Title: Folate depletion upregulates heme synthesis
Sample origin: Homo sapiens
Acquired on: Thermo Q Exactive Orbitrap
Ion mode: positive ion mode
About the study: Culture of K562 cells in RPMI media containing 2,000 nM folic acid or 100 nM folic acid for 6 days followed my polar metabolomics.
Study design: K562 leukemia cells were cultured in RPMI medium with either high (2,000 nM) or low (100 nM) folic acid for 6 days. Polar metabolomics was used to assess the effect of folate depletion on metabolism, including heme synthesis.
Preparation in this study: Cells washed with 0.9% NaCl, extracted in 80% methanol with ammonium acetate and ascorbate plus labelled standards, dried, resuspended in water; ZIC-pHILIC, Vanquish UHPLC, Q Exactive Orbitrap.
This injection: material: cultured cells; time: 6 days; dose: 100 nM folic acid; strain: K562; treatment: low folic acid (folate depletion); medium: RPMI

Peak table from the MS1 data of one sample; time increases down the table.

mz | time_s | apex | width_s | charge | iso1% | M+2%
305.098 | 499 | 5.3e5 | 24 | - | - | -
297.027 | 499 | 4.8e5 | 15 | - | - | -
401.120 | 499 | 3.7e5 | 15 | - | - | -
269.077 | 499 | 2.8e5 | 39 | - | - | -
272.088 | 499 | 2.7e5 | 21 | - | - | -
157.061 | 499 | 2.6e5 | 17 | - | - | -
285.072 | 499 | 2.2e5 | 24 | - | - | -
330.130 | 499 | 2.0e5 | 19 | - | - | -
133.061 | 499 | 1.8e5 | 9 | - | - | -
491.116 | 499 | 1.7e5 | 11 | - | - | -
318.027 | 499 | 1.6e5 | 15 | - | - | -
237.051 | 499 | 1.6e5 | 15 | - | - | -
251.022 | 499 | 1.5e5 | 9 | - | - | -
373.088 | 499 | 1.5e5 | 17 | - | - | -
235.093 | 499 | 1.5e5 | 24 | - | - | -
321.093 | 499 | 1.5e5 | 28 | - | - | -
226.082 | 499 | 1.3e5 | 11 | - | - | -
356.082 | 499 | 1.3e5 | 9 | - | - | -
273.061 | 499 | 1.2e5 | 11 | - | - | -
201.016 | 501 | 3.9e5 | 13 | - | - | -
313.067 | 501 | 3.1e5 | 24 | - | - | -
90.055 | 501 | 2.5e5 | 15 | - | - | -
138.030 | 501 | 2.3e5 | 11 | - | - | -
415.135 | 501 | 1.6e5 | 9 | - | - | -
288.083 | 501 | 1.3e5 | 9 | - | - | -
356.098 | 501 | 1.2e5 | 11 | - | - | -
132.102 | 501 | 1.2e5 | 19 | - | - | -
104.107 | 501 | 1.1e5 | 9 | - | - | -
359.002 | 501 | 1.1e5 | 11 | - | - | -
325.031 | 503 | 6.4e5 | 21 | - | - | -
148.061 | 503 | 5.9e5 | 21 | - | - | -
181.009 | 503 | 5.2e5 | 11 | - | - | -
234.097 | 503 | 4.9e5 | 21 | - | - | -
147.077 | 503 | 3.4e5 | 24 | - | - | -
258.985 | 503 | 2.8e5 | 9 | - | - | -
174.076 | 503 | 2.7e5 | 28 | - | - | -
424.102 | 503 | 1.8e5 | 11 | - | - | -
333.011 | 503 | 1.8e5 | 11 | - | - | -
100.039 | 503 | 1.3e5 | 9 | - | - | -
353.059 | 505 | 1.1e6 | 13 | 1 | 12 | -
284.077 | 505 | 1.1e6 | 17 | - | - | -
256.093 | 505 | 5.2e5 | 19 | - | - | -
322.106 | 505 | 4.3e5 | 11 | - | - | -
236.113 | 505 | 3.7e5 | 11 | - | - | -
241.082 | 505 | 2.2e5 | 30 | - | - | -
189.051 | 505 | 2.2e5 | 24 | - | - | -
283.093 | 505 | 2.2e5 | 21 | - | - | -
241.046 | 505 | 2.0e5 | 11 | - | - | -
315.174 | 505 | 1.6e5 | 13 | - | - | -
216.087 | 505 | 1.4e5 | 21 | - | - | -
101.108 | 505 | 1.3e5 | 69 | - | - | -
238.083 | 505 | 1.2e5 | 11 | - | - | -
277.103 | 507 | 1.2e6 | 15 | - | - | -
308.091 | 507 | 1.2e6 | 30 | 1 | 13 | -
202.071 | 507 | 8.2e5 | 13 | - | - | -
258.061 | 507 | 6.9e5 | 21 | - | - | -
491.145 | 507 | 6.9e5 | 13 | - | - | -
287.087 | 507 | 6.6e5 | 32 | - | - | -
173.056 | 507 | 6.0e5 | 41 | - | - | -
192.087 | 507 | 5.9e5 | 19 | - | - | -
231.098 | 507 | 5.7e5 | 28 | - | - | -
158.045 | 507 | 5.4e5 | 15 | - | - | -
326.125 | 507 | 5.1e5 | 11 | - | - | -
150.076 | 507 | 5.1e5 | 30 | - | - | -
190.071 | 507 | 4.9e5 | 26 | - | - | -
231.061 | 507 | 4.5e5 | 26 | - | - | -
350.101 | 507 | 4.3e5 | 9 | - | - | -
194.066 | 507 | 3.9e5 | 19 | - | - | -
172.061 | 507 | 3.6e5 | 32 | - | - | -
140.034 | 507 | 3.5e5 | 13 | - | - | -
261.072 | 507 | 3.5e5 | 15 | - | - | -
256.045 | 507 | 3.3e5 | 17 | - | - | -
286.056 | 507 | 3.1e5 | 19 | - | - | -
215.067 | 507 | 3.0e5 | 28 | - | - | -
270.061 | 507 | 3.0e5 | 30 | - | - | -
312.083 | 507 | 2.9e5 | 17 | - | - | -
262.092 | 507 | 2.9e5 | 26 | - | - | -
261.058 | 507 | 2.7e5 | 19 | - | - | -
146.045 | 507 | 2.5e5 | 21 | - | - | -
161.056 | 507 | 2.4e5 | 11 | - | - | -
201.051 | 507 | 2.4e5 | 11 | - | - | -
282.082 | 507 | 2.4e5 | 9 | - | - | -
278.087 | 507 | 2.4e5 | 30 | - | - | -
306.082 | 507 | 2.3e5 | 28 | - | - | -
226.071 | 507 | 2.2e5 | 36 | - | - | -
255.062 | 507 | 2.2e5 | 19 | - | - | -
263.057 | 507 | 2.1e5 | 26 | - | - | -
503.052 | 507 | 2.1e5 | 11 | - | - | -
301.056 | 507 | 2.1e5 | 13 | - | - | -
390.044 | 507 | 2.1e5 | 9 | - | - | -
265.103 | 507 | 1.8e5 | 15 | - | - | -
201.040 | 507 | 1.8e5 | 9 | - | - | -
213.050 | 507 | 1.8e5 | 24 | - | - | -
124.039 | 507 | 1.7e5 | 34 | - | - | -
218.114 | 507 | 1.7e5 | 21 | - | - | -
319.114 | 507 | 1.7e5 | 30 | - | - | -
209.056 | 507 | 1.7e5 | 9 | - | - | -
272.039 | 507 | 1.7e5 | 19 | - | - | -
322.077 | 507 | 1.5e5 | 9 | - | - | -
324.092 | 507 | 1.5e5 | 13 | - | - | -
357.093 | 507 | 1.4e5 | 26 | - | - | -
284.040 | 507 | 1.4e5 | 9 | - | - | -
205.082 | 507 | 1.4e5 | 9 | - | - | -
384.115 | 507 | 1.3e5 | 15 | - | - | -
174.088 | 507 | 1.3e5 | 11 | - | - | -
341.098 | 507 | 1.2e5 | 30 | - | - | -
241.155 | 507 | 1.2e5 | 11 | - | - | -
227.055 | 509 | 1.4e6 | 15 | - | - | -
220.082 | 509 | 1.4e6 | 17 | - | - | -
711.070 | 509 | 1.3e6 | 13 | - | - | -
298.056 | 509 | 1.2e6 | 13 | - | - | -
446.054 | 509 | 1.1e6 | 13 | - | - | -
238.092 | 509 | 1.0e6 | 15 | - | - | -
234.061 | 509 | 1.0e6 | 11 | 1 | 24 | -
225.040 | 509 | 7.9e5 | 13 | - | - | -
257.049 | 509 | 7.8e5 | 11 | - | - | -
223.081 | 509 | 7.7e5 | 11 | - | - | -
397.146 | 509 | 7.4e5 | 15 | - | - | -
130.050 | 509 | 7.1e5 | 24 | - | - | -
316.066 | 509 | 7.1e5 | 13 | - | - | -
167.034 | 509 | 6.8e5 | 15 | - | - | -
448.051 | 509 | 6.6e5 | 13 | - | - | -
207.098 | 509 | 6.5e5 | 30 | - | - | -
709.073 | 509 | 6.1e5 | 13 | - | - | -
342.044 | 509 | 5.7e5 | 13 | - | - | -
119.034 | 509 | 5.6e5 | 9 | - | - | -
209.045 | 509 | 5.4e5 | 13 | - | - | -
128.034 | 509 | 5.4e5 | 63 | - | - | -
176.056 | 509 | 5.4e5 | 13 | - | - | -
179.041 | 509 | 5.3e5 | 13 | - | - | -
499.058 | 509 | 5.0e5 | 11 | - | - | -
497.061 | 509 | 4.9e5 | 11 | - | - | -
156.029 | 509 | 4.9e5 | 13 | - | - | -
214.035 | 509 | 4.8e5 | 17 | - | - | -
259.093 | 509 | 4.7e5 | 32 | - | - | -
231.049 | 509 | 4.7e5 | 19 | - | - | -
277.199 | 509 | 4.6e5 | 121 | - | - | -
263.000 | 509 | 4.2e5 | 13 | - | - | -
200.056 | 509 | 4.1e5 | 15 | - | - | -
501.055 | 509 | 4.1e5 | 11 | - | - | -
338.342 | 509 | 3.9e5 | 13 | - | - | -
169.050 | 509 | 3.9e5 | 11 | - | - | -
206.066 | 509 | 3.5e5 | 15 | - | - | -
187.060 | 509 | 3.3e5 | 11 | - | - | -
218.030 | 509 | 3.3e5 | 11 | - | - | -
242.030 | 509 | 3.1e5 | 15 | - | - | -
174.040 | 509 | 3.1e5 | 11 | - | - | -
250.056 | 509 | 3.0e5 | 11 | - | - | -
450.048 | 509 | 2.9e5 | 9 | - | - | -
719.059 | 509 | 2.8e5 | 9 | - | - | -
246.061 | 509 | 2.7e5 | 19 | - | - | -
398.093 | 509 | 2.7e5 | 15 | - | - | -
274.056 | 509 | 2.6e5 | 26 | - | - | -
256.082 | 509 | 2.5e5 | 17 | - | - | -
151.039 | 509 | 2.5e5 | 13 | - | - | -
195.029 | 509 | 2.5e5 | 11 | - | - | -
213.040 | 509 | 2.5e5 | 11 | - | - | -
232.045 | 509 | 2.4e5 | 13 | - | - | -
303.082 | 509 | 2.3e5 | 15 | - | - | -
184.061 | 509 | 2.2e5 | 13 | - | - | -
123.044 | 509 | 2.2e5 | 9 | - | - | -
206.049 | 509 | 2.2e5 | 9 | - | - | -
197.045 | 509 | 2.2e5 | 9 | - | - | -
346.125 | 509 | 2.2e5 | 9 | - | - | -
194.045 | 509 | 2.2e5 | 17 | - | - | -
144.029 | 509 | 2.1e5 | 11 | - | - | -
257.066 | 509 | 2.1e5 | 9 | - | - | -
287.044 | 509 | 2.1e5 | 9 | - | - | -
351.104 | 509 | 2.0e5 | 19 | - | - | -
389.057 | 509 | 1.9e5 | 9 | - | - | -
266.087 | 509 | 1.9e5 | 30 | - | - | -
230.114 | 509 | 1.8e5 | 17 | - | - | -
183.029 | 509 | 1.8e5 | 11 | - | - | -
244.045 | 509 | 1.7e5 | 11 | - | - | -
212.085 | 509 | 1.7e5 | 13 | - | - | -
198.040 | 509 | 1.6e5 | 45 | - | - | -
168.030 | 509 | 1.6e5 | 13 | - | - | -
119.086 | 509 | 1.5e5 | 71 | - | - | -
188.056 | 509 | 1.5e5 | 28 | - | - | -
224.055 | 509 | 1.4e5 | 41 | - | - | -
155.034 | 509 | 1.4e5 | 9 | - | - | -
221.066 | 509 | 1.4e5 | 9 | - | - | -
187.035 | 509 | 1.4e5 | 9 | - | - | -
364.088 | 509 | 1.3e5 | 24 | - | - | -
154.050 | 509 | 1.3e5 | 15 | - | - | -
315.071 | 509 | 1.2e5 | 9 | - | - | -
292.067 | 509 | 1.1e5 | 9 | - | - | -
340.047 | 512 | 1.4e6 | 13 | - | - | -
715.064 | 512 | 1.3e6 | 13 | - | - | -
85.029 | 512 | 1.2e6 | 11 | - | - | -
277.055 | 512 | 9.9e5 | 11 | - | - | -
182.045 | 512 | 9.5e5 | 15 | - | - | -
127.039 | 512 | 9.5e5 | 11 | - | - | -
336.053 | 512 | 8.7e5 | 13 | - | - | -
444.057 | 512 | 8.6e5 | 11 | - | - | -
314.085 | 512 | 8.6e5 | 15 | - | - | -
233.077 | 512 | 8.0e5 | 13 | - | - | -
163.060 | 512 | 7.4e5 | 9 | - | - | -
717.061 | 512 | 6.8e5 | 11 | - | - | -
208.082 | 512 | 6.4e5 | 13 | - | - | -
